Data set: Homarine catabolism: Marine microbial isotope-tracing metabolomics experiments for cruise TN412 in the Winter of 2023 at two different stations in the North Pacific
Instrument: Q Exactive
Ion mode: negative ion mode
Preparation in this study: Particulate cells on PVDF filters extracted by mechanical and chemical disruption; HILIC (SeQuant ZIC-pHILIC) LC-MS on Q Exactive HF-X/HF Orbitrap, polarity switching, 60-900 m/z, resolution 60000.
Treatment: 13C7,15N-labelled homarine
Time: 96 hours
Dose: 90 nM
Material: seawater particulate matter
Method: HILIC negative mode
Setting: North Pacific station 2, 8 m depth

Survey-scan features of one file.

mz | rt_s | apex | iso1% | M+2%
94.913 | 581 | 2.2e5 | - | -
138.066 | 581 | 2.2e5 | - | -
162.066 | 581 | 2.0e5 | - | -
67.029 | 581 | 1.8e5 | - | -
96.056 | 581 | 1.7e5 | - | -
99.019 | 581 | 1.6e5 | - | -
149.046 | 581 | 1.6e5 | - | -
198.078 | 581 | 1.5e5 | - | -
134.071 | 581 | 1.3e5 | - | -
108.056 | 581 | 1.2e5 | - | -
161.082 | 581 | 1.1e5 | - | -
94.003 | 581 | 8.3e4 | - | -
135.067 | 581 | 8.3e4 | - | -
185.083 | 581 | 7.7e4 | - | -
98.035 | 581 | 7.6e4 | - | -
176.082 | 581 | 6.7e4 | - | -
84.044 | 581 | 6.3e4 | - | -
191.093 | 581 | 6.2e4 | - | -
94.040 | 581 | 6.2e4 | - | -
143.035 | 581 | 5.9e4 | - | -
158.046 | 581 | 5.9e4 | - | -
188.093 | 581 | 5.2e4 | - | -
159.030 | 581 | 5.0e4 | - | -
179.057 | 581 | 4.7e4 | - | -
156.942 | 582 | 5.3e4 | - | -
114.055 | 583 | 2.1e5 | - | -
177.040 | 583 | 1.8e5 | - | -
100.039 | 584 | 7.9e4 | - | -
228.932 | 584 | 7.5e4 | - | -
166.957 | 584 | 5.9e4 | - | -
61.017 | 585 | 2.7e5 | - | -
162.959 | 585 | 1.0e5 | - | -
188.939 | 585 | 5.8e4 | - | -
140.965 | 586 | 1.3e5 | - | -
117.019 | 586 | 6.0e4 | - | -
282.084 | 587 | 9.0e4 | - | -
61.036 | 587 | 7.3e4 | - | -
214.081 | 588 | 1.5e5 | - | -
180.957 | 588 | 1.2e5 | - | -
246.930 | 588 | 6.3e4 | - | -
239.140 | 588 | 5.2e4 | - | -
116.927 | 591 | 9.6e4 | - | -
211.912 | 591 | 5.2e4 | - | -
172.957 | 592 | 8.8e4 | - | -
132.983 | 592 | 6.5e4 | - | -
154.947 | 592 | 5.0e4 | - | -
75.993 | 593 | 1.2e5 | - | -
260.731 | 593 | 6.6e4 | - | -
170.996 | 593 | 6.0e4 | - | -
216.780 | 595 | 8.5e4 | - | -
214.783 | 596 | 9.6e4 | - | -
94.029 | 596 | 6.7e4 | - | -
157.011 | 596 | 4.5e4 | - | -
242.104 | 596 | 4.5e4 | - | -
194.981 | 597 | 4.8e4 | - | -
212.785 | 598 | 4.7e4 | - | -
76.990 | 599 | 1.3e5 | - | -
414.163 | 599 | 7.2e4 | - | -
72.008 | 599 | 5.1e4 | - | -
214.082 | 600 | 1.1e5 | - | -
179.057 | 600 | 5.0e4 | - | -
92.927 | 601 | 3.9e5 | - | -
69.008 | 602 | 1.9e5 | - | -
136.891 | 602 | 1.5e5 | - | -
128.034 | 602 | 5.1e4 | - | -
94.039 | 602 | 5.0e4 | - | -
195.810 | 602 | 4.9e4 | - | -
174.828 | 603 | 6.5e4 | - | -
253.093 | 604 | 2.1e5 | - | -
61.017 | 605 | 3.1e5 | - | -
134.894 | 606 | 4.6e5 | - | -
94.924 | 606 | 4.2e5 | - | -
169.833 | 606 | 6.2e4 | - | -
135.894 | 606 | 6.1e4 | - | -
167.836 | 606 | 5.7e4 | - | -
141.066 | 607 | 3.2e5 | 9 | -
61.001 | 608 | 3.5e5 | - | -
170.833 | 608 | 2.5e5 | - | -
168.835 | 608 | 1.8e5 | - | -
172.829 | 608 | 1.4e5 | - | -
335.017 | 608 | 6.4e4 | - | -
333.019 | 608 | 6.0e4 | - | -
289.070 | 609 | 3.3e5 | 14 | 39
136.990 | 609 | 8.0e4 | - | -
211.912 | 609 | 5.9e4 | - | -
228.089 | 609 | 5.2e4 | - | -
154.899 | 609 | 4.4e4 | - | -
180.066 | 610 | 1.7e5 | - | -
156.001 | 610 | 1.1e5 | - | -
332.993 | 610 | 7.1e4 | - | -
256.059 | 610 | 5.2e4 | - | -
212.236 | 610 | 4.8e4 | - | -
215.033 | 611 | 1.6e5 | - | -
217.030 | 611 | 6.9e4 | - | -
270.907 | 611 | 4.5e4 | - | -
66.008 | 612 | 2.6e5 | - | -
132.867 | 612 | 8.0e4 | - | -
182.929 | 612 | 7.5e4 | - | -
94.040 | 612 | 4.9e4 | - | -
131.035 | 613 | 4.7e5 | - | -
120.056 | 613 | 4.4e5 | - | -
136.051 | 613 | 4.0e5 | - | -
82.040 | 613 | 3.8e5 | - | -
107.043 | 613 | 3.8e5 | - | -
110.035 | 613 | 3.1e5 | - | -
124.051 | 613 | 3.0e5 | - | -
107.024 | 613 | 2.6e5 | - | -
175.062 | 613 | 2.4e5 | - | -
95.024 | 613 | 2.3e5 | - | -
76.987 | 613 | 2.2e5 | - | -
172.062 | 613 | 1.8e5 | - | -
177.077 | 613 | 1.7e5 | - | -
187.097 | 613 | 1.6e5 | - | -
189.078 | 613 | 1.5e5 | - | -
149.046 | 613 | 1.5e5 | - | -
125.035 | 613 | 1.4e5 | - | -
89.013 | 613 | 1.2e5 | - | -
161.046 | 613 | 1.2e5 | - | -
146.035 | 613 | 1.2e5 | - | -
173.046 | 613 | 1.1e5 | - | -
160.051 | 613 | 1.1e5 | - | -
114.019 | 613 | 1.0e5 | - | -
210.078 | 613 | 1.0e5 | - | -
138.030 | 613 | 9.2e4 | - | -
150.030 | 613 | 9.0e4 | - | -
183.067 | 613 | 8.9e4 | - | -
216.089 | 613 | 8.4e4 | - | -
104.024 | 613 | 8.3e4 | - | -
151.062 | 613 | 7.9e4 | - | -
162.078 | 613 | 7.7e4 | - | -
184.062 | 613 | 7.7e4 | - | -
113.035 | 613 | 7.6e4 | - | -
200.094 | 613 | 7.0e4 | - | -
164.046 | 613 | 6.6e4 | - | -
142.040 | 613 | 6.5e4 | - | -
94.004 | 613 | 6.0e4 | - | -
191.057 | 613 | 5.7e4 | - | -
164.082 | 613 | 5.4e4 | - | -
211.073 | 613 | 5.4e4 | - | -
115.039 | 613 | 5.4e4 | - | -
188.057 | 613 | 4.6e4 | - | -
79.956 | 614 | 1.3e5 | - | -
76.958 | 614 | 6.1e4 | - | -
157.907 | 614 | 5.1e5 | - | -
212.960 | 614 | 2.4e5 | - | -
248.925 | 614 | 2.2e5 | - | -
214.957 | 614 | 1.0e5 | - | -
197.807 | 615 | 2.2e5 | - | -
162.838 | 615 | 2.0e5 | - | -
160.841 | 615 | 2.0e5 | - | -
74.961 | 615 | 1.6e5 | - | -
159.905 | 615 | 1.5e5 | - | -
61.002 | 616 | 2.0e5 | - | -
144.056 | 616 | 1.7e5 | - | -
250.922 | 616 | 1.6e5 | - | -
111.019 | 616 | 1.3e5 | - | -
140.046 | 616 | 8.7e4 | - | -
96.008 | 616 | 8.5e4 | - | -
80.024 | 616 | 7.8e4 | - | -
71.013 | 616 | 7.6e4 | - | -
166.061 | 616 | 6.5e4 | - | -
137.046 | 616 | 5.5e4 | - | -
176.836 | 616 | 4.9e4 | - | -
84.019 | 617 | 1.1e5 | - | -
140.872 | 617 | 6.1e4 | - | -
257.939 | 617 | 4.9e4 | - | -
158.908 | 618 | 8.6e4 | - | -
196.064 | 618 | 8.2e4 | - | -
214.081 | 618 | 7.8e4 | - | -
174.838 | 618 | 6.1e4 | - | -
209.934 | 618 | 5.0e4 | - | -
208.934 | 619 | 3.5e5 | - | -
138.874 | 619 | 1.3e5 | - | -
152.883 | 619 | 7.9e4 | - | -
150.886 | 619 | 7.3e4 | - | -
288.909 | 619 | 5.8e4 | - | -
130.956 | 619 | 5.6e4 | - | -
87.008 | 620 | 2.5e5 | - | -
286.912 | 620 | 1.4e5 | - | -
136.877 | 620 | 1.2e5 | - | -
330.919 | 620 | 6.9e4 | - | -
172.841 | 620 | 6.9e4 | - | -
175.072 | 620 | 5.2e4 | - | -
270.963 | 620 | 4.6e4 | - | -
210.931 | 621 | 1.7e5 | - | -
312.909 | 621 | 6.2e4 | - | -
129.892 | 622 | 4.8e5 | - | -
178.043 | 622 | 6.3e4 | - | -
143.045 | 623 | 1.1e5 | - | -
174.078 | 623 | 7.7e4 | - | -
116.034 | 623 | 4.9e4 | - | -
76.987 | 624 | 8.7e4 | - | -
178.062 | 624 | 5.6e4 | - | -
259.130 | 624 | 5.2e4 | - | -
76.003 | 624 | 4.8e4 | - | -
111.055 | 625 | 1.3e5 | - | -
105.018 | 625 | 6.7e4 | - | -
112.039 | 625 | 5.0e4 | - | -
80.916 | 626 | 4.0e5 | - | -
61.017 | 626 | 3.2e5 | - | -
